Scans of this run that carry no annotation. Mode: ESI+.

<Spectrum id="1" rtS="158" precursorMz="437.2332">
<mz_array>130.0863 131.0825 157.1073 281.0130 306.8477 349.1580 355.3326 407.1154 413.1250 416.7200 431.2114 433.6740 435.2089 437.2354</mz_array>
<intensity_array>17 18 16 16 20 16 16 16 25 16 22 22 37 100</intensity_array>
</Spectrum>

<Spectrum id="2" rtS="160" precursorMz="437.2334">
<mz_array>196.9572 249.0692 267.0999 347.1897 400.2095 400.6556 430.9841 432.7502 432.9945 434.9017 435.1953 435.2227 435.4041 437.2343</mz_array>
<intensity_array>9 10 10 9 11 10 10 9 9 12 9 24 11 100</intensity_array>
</Spectrum>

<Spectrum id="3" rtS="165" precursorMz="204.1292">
<mz_array>123.0736 133.0817 142.9997 158.0017 158.1179 158.8409 159.1220 184.1693 188.0684 189.0605 202.1840</mz_array>
<intensity_array>27 29 24 30 100 8 19 25 20 40 23</intensity_array>
</Spectrum>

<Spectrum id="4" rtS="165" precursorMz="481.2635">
<mz_array>136.0786 202.0820 234.9060 241.0836 294.1492 298.2244 316.6730 395.1964 404.2209 415.7260 472.8645 478.5642 478.8691 481.2605</mz_array>
<intensity_array>10 10 9 12 11 10 9 10 12 15 12 10 11 100</intensity_array>
</Spectrum>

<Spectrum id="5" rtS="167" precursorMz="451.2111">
<mz_array>115.0864 136.9274 167.0874 181.0440 186.0838 224.1659 257.1784 276.1298 290.1274 338.1193 351.8669 429.1844 448.7158 451.2168</mz_array>
<intensity_array>27 24 26 31 25 26 27 26 25 26 27 32 29 100</intensity_array>
</Spectrum>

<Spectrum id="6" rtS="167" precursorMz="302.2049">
<mz_array>143.1181 145.0467 159.0642 171.1141 188.0706 209.0906 232.1353 239.1314 241.0690 245.0960 259.1024 283.1222 285.1485 300.1109</mz_array>
<intensity_array>100 27 27 64 31 31 32 27 75 27 25 25 36 62</intensity_array>
</Spectrum>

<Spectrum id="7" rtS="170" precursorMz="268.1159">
<mz_array>120.0846 170.0723 177.1658 191.0800 211.2142 219.1080 231.1356 245.0367 249.1076 251.1939 263.1300 266.1655 266.2060 268.1140</mz_array>
<intensity_array>19 16 17 18 18 18 18 17 22 18 17 18 21 100</intensity_array>
</Spectrum>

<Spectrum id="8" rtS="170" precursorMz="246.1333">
<mz_array>135.0543 145.1018 146.0744 176.9778 182.1222 189.1097 200.1389 202.0651 227.1257 228.1240 229.1579 232.0998 244.2450 246.1365</mz_array>
<intensity_array>44 41 44 49 35 42 38 42 39 89 45 40 44 100</intensity_array>
</Spectrum>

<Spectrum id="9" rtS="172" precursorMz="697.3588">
<mz_array>142.0160 171.1147 227.0747 256.1038 429.0936 543.3013 565.2767 628.3072 655.8417 676.3417 688.3513 694.3433 695.5343 697.3666</mz_array>
<intensity_array>16 11 12 14 12 12 13 13 12 13 12 16 13 100</intensity_array>
</Spectrum>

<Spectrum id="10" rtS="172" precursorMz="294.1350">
<mz_array>113.0584 122.0248 122.0973 164.9258 178.0703 181.0574 193.1351 202.1075 203.0735 205.1578 254.0757 277.1195 292.1887 294.1393</mz_array>
<intensity_array>12 17 15 11 13 18 18 11 13 14 12 12 17 100</intensity_array>
</Spectrum>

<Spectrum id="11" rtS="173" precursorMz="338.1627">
<mz_array>120.0773 125.0665 126.0947 133.0839 186.1136 199.0968 223.0913 255.1300 272.1718 279.1641 308.1772 327.0741 336.2114 338.1631</mz_array>
<intensity_array>19 20 21 15 14 15 17 23 19 15 18 17 16 100</intensity_array>
</Spectrum>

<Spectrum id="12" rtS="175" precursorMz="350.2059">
<mz_array>120.0826 129.0624 135.8629 157.1340 161.0890 165.8782 166.0841 167.0892 185.1279 188.0740 235.0923 237.1265 293.1765 350.2083</mz_array>
<intensity_array>21 22 23 34 20 20 33 21 100 25 23 95 22 39</intensity_array>
</Spectrum>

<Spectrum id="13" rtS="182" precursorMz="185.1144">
<mz_array>113.9637 114.0936 121.8402 136.9927 142.9569 143.9582 149.0969 183.1040 185.1149</mz_array>
<intensity_array>20 4 4 16 15 18 6 17 100</intensity_array>
</Spectrum>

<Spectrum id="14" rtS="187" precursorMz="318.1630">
<mz_array>107.0499 130.0705 160.0977 197.0857 203.1105 205.1124 220.1523 246.1411 261.8436 267.1650 316.1281 316.1552 316.2397 318.1652</mz_array>
<intensity_array>12 10 12 10 12 11 10 10 15 13 11 11 10 100</intensity_array>
</Spectrum>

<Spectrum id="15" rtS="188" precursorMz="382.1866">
<mz_array>143.0854 212.1698 221.1396 253.1376 261.1289 314.1563 344.1885 365.9417 371.1764 371.2017 379.1756 380.1788 380.6808 382.1885</mz_array>
<intensity_array>3 3 3 3 3 3 5 5 6 5 3 7 3 100</intensity_array>
</Spectrum>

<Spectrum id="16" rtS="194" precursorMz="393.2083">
<mz_array>133.0854 144.0751 166.0852 199.1754 227.1779 230.1163 231.1186 252.1256 274.1390 305.1853 331.1714 362.1914 391.1862 393.2106</mz_array>
<intensity_array>53 62 100 50 81 52 51 57 59 45 52 66 44 48</intensity_array>
</Spectrum>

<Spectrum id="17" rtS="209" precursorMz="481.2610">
<mz_array>115.9463 133.0848 217.1029 249.1476 252.1293 259.1226 437.2330 442.2080 458.8949 459.2304 464.8983 466.5562 474.2678 481.2570</mz_array>
<intensity_array>37 80 38 37 40 40 49 43 38 97 38 47 42 100</intensity_array>
</Spectrum>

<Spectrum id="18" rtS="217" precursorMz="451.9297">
<mz_array>91.0497 133.0847 134.0939 137.0602 173.1463 177.1121 217.1108 269.8294 305.1605 329.1871 355.1413 371.2281 433.1986 449.2484</mz_array>
<intensity_array>27 100 28 29 27 51 33 27 30 34 28 27 42 39</intensity_array>
</Spectrum>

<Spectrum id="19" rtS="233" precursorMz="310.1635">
<mz_array>119.0813 127.0735 133.0473 163.0195 196.9823 209.0994 225.0788 249.1415 294.2440 295.1837 303.1806 304.1066 308.2369 310.1653</mz_array>
<intensity_array>19 21 20 19 24 19 25 20 19 21 19 20 19 100</intensity_array>
</Spectrum>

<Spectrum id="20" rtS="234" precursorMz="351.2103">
<mz_array>123.0427 179.1530 209.1166 230.0567 241.1950 248.1560 280.1308 309.2091 313.1730 330.1557 333.1968 333.2586 349.1967 351.2155</mz_array>
<intensity_array>42 46 34 39 37 38 70 39 36 49 39 35 44 100</intensity_array>
</Spectrum>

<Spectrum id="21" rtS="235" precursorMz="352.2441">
<mz_array>120.0540 123.0117 136.0762 138.1317 147.1203 152.1059 199.1446 228.1196 239.1744 241.1917 304.1793 309.0339 350.1962 350.2409</mz_array>
<intensity_array>66 100 67 75 87 92 80 62 72 61 90 61 82 89</intensity_array>
</Spectrum>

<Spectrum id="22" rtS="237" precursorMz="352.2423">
<mz_array>171.9698 175.9758 179.1423 183.1066 206.9979 220.2231 248.8776 259.2028 277.2124 283.1557 285.1754 289.2128 297.6988 350.1852</mz_array>
<intensity_array>79 91 81 100 64 96 77 77 70 81 79 98 89 64</intensity_array>
</Spectrum>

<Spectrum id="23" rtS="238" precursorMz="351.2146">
<mz_array>134.0893 200.1262 225.1773 235.1319 237.1321 290.2191 296.1042 326.6643 331.1799 336.1424 349.1803 349.1937 349.2036 351.2173</mz_array>
<intensity_array>29 23 18 17 21 22 18 26 19 16 18 17 17 100</intensity_array>
</Spectrum>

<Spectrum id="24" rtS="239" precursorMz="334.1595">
<mz_array>141.0689 149.1308 157.9742 167.1416 217.0858 245.1707 257.1465 260.1328 265.1452 277.1924 280.9028 309.7061 315.1943 319.1714</mz_array>
<intensity_array>71 69 71 77 73 65 63 77 61 100 73 74 60 74</intensity_array>
</Spectrum>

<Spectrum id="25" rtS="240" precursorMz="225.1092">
<mz_array>97.1009 107.0848 119.0487 139.1512 153.0599 157.0849 173.1961 180.1133 185.0022 186.9591 205.0923 206.0997 223.0948 225.1053</mz_array>
<intensity_array>28 30 34 30 26 26 26 37 33 34 34 32 31 100</intensity_array>
</Spectrum>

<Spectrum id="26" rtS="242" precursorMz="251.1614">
<mz_array>120.9783 139.0972 152.0617 153.1263 198.0899 207.9237 234.1713 249.0251 249.0628 249.1130 249.1483 251.1623</mz_array>
<intensity_array>14 18 25 4 19 16 23 9 15 18 24 100</intensity_array>
</Spectrum>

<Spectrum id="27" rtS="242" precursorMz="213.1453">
<mz_array>110.9793 119.0790 126.9903 136.1227 142.1085 153.0844 166.1267 193.1295 193.1517 194.0323 195.1401 196.1032 211.1302 213.1484</mz_array>
<intensity_array>24 18 18 22 4 8 18 26 24 14 18 24 19 100</intensity_array>
</Spectrum>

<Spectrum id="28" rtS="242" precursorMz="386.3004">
<mz_array>143.0830 155.8176 158.0592 160.1302 174.0929 187.9755 199.1774 227.1767 253.0425 254.1391 284.2417 295.0808 326.1822 341.2665</mz_array>
<intensity_array>33 29 44 29 30 33 100 74 30 30 32 28 30 38</intensity_array>
</Spectrum>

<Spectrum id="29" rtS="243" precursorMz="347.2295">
<mz_array>109.8770 110.0670 142.9402 149.0992 158.0116 194.9788 204.9355 260.1488 261.1481 263.0298 316.8890 328.2415 340.3920 345.1787</mz_array>
<intensity_array>100 65 75 82 84 67 90 92 75 67 73 71 92 86</intensity_array>
</Spectrum>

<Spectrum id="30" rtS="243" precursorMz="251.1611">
<mz_array>119.0964 161.1367 164.9178 183.1091 194.9538 195.0733 209.0617 213.0780 228.8144 233.0791 234.9418 249.1129 249.1422 251.1625</mz_array>
<intensity_array>6 6 6 7 7 7 6 7 6 9 7 6 8 100</intensity_array>
</Spectrum>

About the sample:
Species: Homo sapiens
Instrument: maXis
Preparation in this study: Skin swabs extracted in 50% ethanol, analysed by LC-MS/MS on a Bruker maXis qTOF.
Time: day 7
Material: facial skin swab
Project: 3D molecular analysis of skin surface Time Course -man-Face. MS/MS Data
